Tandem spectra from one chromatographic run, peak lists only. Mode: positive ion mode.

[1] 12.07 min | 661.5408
116.053 192
122.099 192
130.168 204
158.962 309
179.061 196
189.057 275
207.067 290
225.074 999
226.076 313
226.948 302
252.892 204
377.192 524
379.924 196
388.850 230
438.215 226
443.892 222
489.319 603
491.330 294
546.376 234
549.340 453
550.346 283
601.453 453
602.447 411
645.635 196
658.375 309
658.503 354
658.926 230
659.372 283

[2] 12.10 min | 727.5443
118.097 56
204.973 47
226.952 222
226.983 44
230.118 46
243.080 45
253.034 48
270.980 83
331.239 45
420.878 44
459.144 43
468.302 41
486.915 49
504.125 42
523.152 41
524.828 45
655.369 40
660.801 48
661.458 100
661.712 44
662.464 44
685.432 999
686.439 247
687.096 43
687.458 76
688.432 63
706.480 51
725.029 44

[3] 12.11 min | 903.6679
158.960 138
226.951 999
265.957 93
283.272 86
287.155 93
294.941 197
340.918 79
348.997 91
362.928 172
430.905 260
448.212 106
456.317 96
499.898 95
531.318 83
543.242 79
566.879 128
567.239 128
606.288 95
627.228 100
634.874 272
702.872 270
702.914 98
770.855 216
771.840 116
838.839 118
868.742 89
901.594 100
901.696 98

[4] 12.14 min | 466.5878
121.030 258
129.998 264
158.964 225
172.117 247
214.253 214
226.953 560
233.107 247
233.919 269
242.288 220
243.127 198
264.925 302
265.962 565
268.024 264
270.312 291
276.171 203
298.038 198
331.120 198
337.137 252
352.785 220
371.223 198
381.166 258
397.171 198
427.289 318
463.299 467
463.780 999
464.197 264
464.294 483
464.782 214

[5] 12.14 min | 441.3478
175.954 453
199.096 398
215.099 342
232.090 351
267.096 370
272.154 453
302.981 426
317.088 463
371.185 370
372.958 398
384.171 407
397.222 324
438.251 416
438.506 361
439.240 999
439.288 351

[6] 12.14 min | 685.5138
150.126 218
150.156 79
170.095 72
189.083 84
215.143 74
226.952 139
243.940 77
259.908 69
271.082 79
286.953 79
294.944 71
299.155 82
304.994 104
311.303 69
314.965 74
343.241 84
362.915 69
379.912 72
391.917 69
430.920 72
438.246 87
448.908 72
456.849 82
511.574 72
681.984 79
683.434 999
683.674 79
683.731 71

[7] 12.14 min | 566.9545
150.131 80
158.963 578
159.000 76
216.962 82
226.952 999
265.958 139
294.940 321
306.159 91
310.306 87
333.122 84
345.013 80
359.187 84
362.925 870
430.916 351
458.947 78
464.837 80
481.154 80
498.906 110
510.589 78
511.568 82
522.558 80
526.933 82
563.323 93
563.361 80
564.374 116
565.039 91
565.218 89
565.371 139

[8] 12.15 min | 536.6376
149.039 224
158.963 219
226.952 411
254.288 219
256.289 191
265.965 999
281.051 201
282.316 196
283.320 369
285.293 210
300.072 182
302.057 201
318.784 191
336.925 205
340.359 224
343.005 219
377.082 247
415.032 392
418.229 191
420.964 187
471.265 196
494.522 187
503.110 210
505.106 191
532.847 201
533.374 187
533.862 233
534.599 196

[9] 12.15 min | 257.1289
114.128 673
189.085 768
209.074 768
238.215 980
239.156 999
255.150 692
255.196 884

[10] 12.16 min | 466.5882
129.986 524
137.097 214
185.892 165
197.975 238
199.090 157
226.952 568
228.268 161
229.067 214
242.276 177
244.289 181
259.921 193
265.965 999
283.173 201
288.151 214
315.120 222
353.806 177
362.923 214
395.075 161
401.952 169
403.154 214
463.272 504
463.305 290
463.373 193
463.778 322
464.234 242
464.293 218
464.513 226
464.764 205

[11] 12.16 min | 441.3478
104.969 565
158.968 433
199.079 481
200.102 493
236.986 650
241.838 457
243.124 445
275.106 505
300.168 433
304.976 590
306.898 469
329.178 469
331.174 433
337.137 674
371.157 541
372.186 565
438.238 999
438.505 445
439.237 578
439.313 541

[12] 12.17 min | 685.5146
150.129 137
155.068 60
158.964 54
161.057 53
173.154 48
201.080 51
226.951 79
232.124 60
253.183 49
265.959 83
271.080 53
283.259 61
294.947 52
296.333 47
303.158 49
380.952 47
413.007 51
441.225 49
566.877 66
597.031 52
601.264 49
612.294 54
615.306 56
628.253 68
630.334 52
643.134 59
682.414 47
683.431 999

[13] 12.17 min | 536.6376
147.064 366
149.041 804
158.963 885
177.117 374
226.951 536
241.083 390
254.286 796
265.962 951
281.055 796
282.061 406
283.049 577
284.299 577
297.094 479
299.066 999
300.064 431
310.310 374
326.961 366
359.031 553
363.936 463
401.934 487
405.130 406
492.545 553
493.105 390
503.114 861
520.516 447
533.362 626
533.558 617
534.548 593

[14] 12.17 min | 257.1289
51.910 920
120.984 605
209.062 500
239.150 539
240.142 565
255.153 999

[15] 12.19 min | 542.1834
123.092 411
164.934 433
175.039 544
200.953 389
207.027 577
209.029 577
215.131 577
227.959 389
228.061 466
241.089 522
265.959 466
268.966 488
284.041 400
336.925 999
337.137 688
418.046 455
454.174 411
458.949 444
474.112 544
481.966 444
513.327 433
523.303 500
538.597 566
539.418 466
539.802 500
539.848 522
540.363 477
540.557 389

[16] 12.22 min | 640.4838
122.094 979
158.963 833
226.953 437
258.959 479
283.261 708
287.239 676
288.151 562
299.114 458
301.207 604
311.289 999
327.217 468
335.122 437
372.355 468
395.087 468
401.954 510
430.905 781
435.031 614
451.509 489
507.139 479
553.293 479
569.314 479
619.469 510
634.859 468
637.299 447
637.424 604
637.946 489
638.608 593
638.675 510

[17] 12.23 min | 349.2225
119.004 381
131.938 381
160.132 423
191.201 313
271.082 339
347.130 516
347.168 999
347.251 398
347.297 364
347.334 339

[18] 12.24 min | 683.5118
128.954 444
155.105 393
200.948 376
225.083 342
226.951 931
243.934 538
246.993 376
248.204 427
277.061 350
294.950 342
297.275 427
311.295 350
327.080 461
361.010 418
379.920 393
430.924 401
440.205 376
479.199 410
494.568 367
497.280 350
523.339 350
575.440 367
613.330 999
651.925 384
654.381 367
679.449 393
680.398 359
681.400 376

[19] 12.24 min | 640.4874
129.984 602
130.159 554
179.069 566
226.945 999
261.129 542
283.242 626
287.150 602
338.977 770
367.078 578
368.995 542
372.165 529
376.193 614
404.922 518
413.375 529
440.939 493
461.137 626
483.382 638
507.127 794
520.575 650
555.223 783
569.307 866
570.310 518
572.294 662
608.355 554
616.728 578
624.830 506
637.390 542
637.680 626

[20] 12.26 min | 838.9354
158.964 173
173.079 100
181.118 70
197.971 68
200.949 79
226.951 999
243.937 71
259.216 77
265.967 70
291.193 70
294.939 66
325.058 73
362.925 233
384.195 77
430.912 361
498.907 76
523.612 67
566.887 328
568.890 98
585.455 117
586.493 73
588.470 67
634.864 270
702.860 220
770.846 102
771.480 80
772.490 105
773.493 117

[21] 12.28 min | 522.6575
108.085 162
184.887 155
221.162 236
226.957 301
240.262 152
250.978 171
268.294 226
270.314 999
271.314 278
298.027 191
341.186 165
473.822 162
486.779 168
519.565 155
519.842 201
520.576 579

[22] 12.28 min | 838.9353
129.991 115
137.129 89
158.965 237
226.952 999
247.205 99
284.998 97
291.203 115
293.199 95
294.935 138
335.330 120
337.144 113
362.858 120
362.933 294
430.916 361
431.916 111
448.908 97
498.896 124
498.942 146
566.894 464
585.444 111
634.880 134
635.888 105
702.867 344
704.859 93
770.857 235
771.484 89
772.489 160
775.420 101

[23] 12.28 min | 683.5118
135.003 217
150.123 274
158.963 243
226.949 999
243.127 254
247.208 249
260.152 233
262.159 233
283.263 197
294.933 212
299.141 243
311.299 186
320.217 186
337.169 249
379.920 254
392.071 223
409.440 192
431.918 264
439.233 228
449.904 212
464.520 192
475.322 197
479.091 212
613.332 331
635.636 274
678.869 269
680.628 306
681.718 306

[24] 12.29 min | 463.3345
149.024 363
158.963 426
214.111 307
226.953 999
253.177 286
256.967 251
288.148 293
294.938 475
309.991 286
337.166 349
357.236 251
359.330 398
390.142 258
393.206 489
394.218 286
399.180 321
420.315 272
447.400 293
460.257 258
461.129 272
461.331 251

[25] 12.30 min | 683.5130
159.975 524
173.148 360
200.950 426
226.950 778
232.979 336
233.007 360
243.950 336
265.964 999
311.933 434
340.352 352
379.911 328
413.003 409
429.095 360
430.912 360
460.932 450
480.861 409
482.284 385
507.297 385
544.523 336
544.866 377
545.921 336
548.617 377
613.387 450
615.320 377
615.355 524
650.422 344
680.726 459
681.413 459

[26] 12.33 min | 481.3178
155.184 421
158.968 412
213.072 392
226.951 372
254.293 431
259.716 421
286.313 480
344.226 363
397.246 412
412.171 343
413.264 245
429.953 441
441.225 392
441.299 637
442.303 999
465.524 695
478.290 363
479.247 431
479.405 392
479.749 343

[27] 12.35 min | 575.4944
134.998 300
165.019 261
215.099 281
226.952 489
256.946 268
265.155 372
301.200 287
302.178 287
307.976 287
351.178 607
371.149 261
379.911 294
437.238 313
438.242 274
441.309 359
442.862 307
463.307 999
464.311 366
490.691 261
493.547 274
532.434 320
532.498 261
540.847 294
548.166 287
572.575 692
573.286 392
573.360 261
573.846 607

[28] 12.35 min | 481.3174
141.165 324
149.027 279
155.063 259
209.042 259
226.953 636
265.962 259
272.095 233
282.223 318
291.159 227
307.316 285
414.886 318
439.263 227
441.294 999
442.301 337
443.243 279
443.306 247
454.958 350
463.414 305
478.347 285
478.541 233
479.253 208

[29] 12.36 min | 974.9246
226.951 999
265.959 181
294.937 226
300.051 88
305.105 84
315.096 86
361.045 90
362.925 288
363.936 114
406.249 88
430.914 334
431.918 95
467.566 93
511.394 80
547.164 84
566.881 131
585.067 80
607.463 78
627.042 92
702.862 314
770.850 172
787.831 95
838.839 146
839.837 153
872.842 97
878.731 78
905.577 103
907.641 82

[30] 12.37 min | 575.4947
144.930 228
157.079 269
165.016 279
197.980 248
226.949 373
232.916 248
239.053 259
351.177 575
375.943 212
393.211 212
425.143 259
436.764 217
442.300 233
447.190 228
457.325 254
459.306 228
463.304 999
463.354 269
507.293 248
507.365 305
507.798 233
518.516 264
541.356 217
572.340 217
572.516 217
573.337 430
573.423 274
573.858 238

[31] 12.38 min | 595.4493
133.100 348
139.070 340
147.993 333
189.052 385
199.101 303
226.949 510
232.976 303
243.124 363
254.880 392
282.322 400
294.933 303
352.882 303
362.933 385
394.929 488
395.891 377
449.136 377
459.204 459
464.524 333
492.546 562
505.345 326
525.287 999
526.308 363
531.369 340
539.593 481
551.558 333
575.508 385
592.399 422
593.273 311

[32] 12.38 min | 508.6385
158.964 622
191.102 579
265.969 622
270.335 782
283.320 767
284.333 579
315.154 680
325.890 521
327.199 521
337.129 622
349.236 521
369.882 593
375.225 752
379.931 593
381.216 608
437.230 521
439.138 810
441.300 999
449.862 637
451.793 550
463.243 535
464.280 637
476.294 651
489.796 608
495.383 622
505.321 478
506.323 420
506.527 608

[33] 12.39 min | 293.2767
142.125 135
158.118 143
158.963 999
159.124 75
159.967 60
160.134 580
165.023 67
226.949 552
235.129 65
238.141 65
249.137 65
273.209 53
291.138 63
291.196 90
291.229 72

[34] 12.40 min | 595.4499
122.105 268
158.962 713
167.003 268
226.954 652
227.958 280
271.141 268
282.318 615
286.313 280
353.107 292
362.924 323
389.840 262
393.216 268
409.915 286
430.903 298
442.233 268
456.844 347
461.236 256
492.559 280
506.576 274
525.290 999
548.347 298
551.588 396
558.581 274
569.380 359
580.483 274
592.600 298
592.891 274
593.349 341

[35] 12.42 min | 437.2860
130.152 403
149.022 816
167.039 513
172.120 357
197.969 440
216.995 495
226.954 394
229.117 321
300.964 733
301.180 330
304.237 467
329.244 559
363.231 385
368.966 385
369.145 330
370.959 403
371.164 779
371.676 348
375.268 367
387.295 348
400.211 348
403.798 339
425.431 321
433.195 367
434.231 330
434.281 596
435.219 999
435.300 486

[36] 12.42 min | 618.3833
232.989 87
241.040 123
258.896 84
283.257 90
299.034 78
315.057 690
316.055 93
317.056 478
333.068 751
334.067 98
334.137 74
335.067 278
335.101 83
336.067 96
393.207 80
419.235 86
430.919 171
505.185 185
515.919 96
521.223 693
522.227 213
523.220 397
524.221 98
577.288 999
578.285 310
579.285 481
580.297 164
582.409 90

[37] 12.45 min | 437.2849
175.039 549
184.885 563
215.967 647
232.983 844
252.869 394
257.135 563
279.159 844
312.227 773
317.177 577
371.159 535
391.359 661
397.163 549
434.286 999
435.226 844
435.316 464

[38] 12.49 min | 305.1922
303.105 999
303.148 237

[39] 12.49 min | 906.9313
158.962 244
226.950 999
265.969 91
281.051 86
283.274 89
294.939 149
309.991 123
313.093 108
362.926 197
363.003 113
383.166 87
430.913 301
431.928 91
498.898 123
566.894 203
567.883 123
608.317 87
627.228 145
634.878 290
659.075 93
702.857 253
770.849 294
771.852 145
838.827 97
842.693 220
903.559 164
904.576 259
904.630 99

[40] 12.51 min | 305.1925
212.262 27
272.271 42
303.136 112
305.192 999

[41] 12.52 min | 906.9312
90.985 97
158.980 128
159.004 130
226.977 999
227.979 123
265.999 99
283.298 99
289.104 95
294.021 95
354.941 128
362.966 520
430.964 280
472.219 95
498.959 214
527.062 99
566.958 500
630.317 101
634.950 249
702.945 335
704.928 101
770.938 302
771.936 126
772.966 121
787.432 117
838.924 146
903.664 296
904.670 157
906.941 115

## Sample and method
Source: Cyanobacteria
MS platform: maXis
Study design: A library of chromatographic fractions from cyanobacteria collections was profiled by LC-MS/MS for molecular networking and natural product discovery. Runs are plate-well fractions plus DMSO and solvent blanks; no treatment comparison is designed.
Preparation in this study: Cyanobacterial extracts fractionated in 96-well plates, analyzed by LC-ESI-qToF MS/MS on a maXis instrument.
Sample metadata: method: LC-ESI-qToF MS/MS, maXis
Title: Cyanobacteria
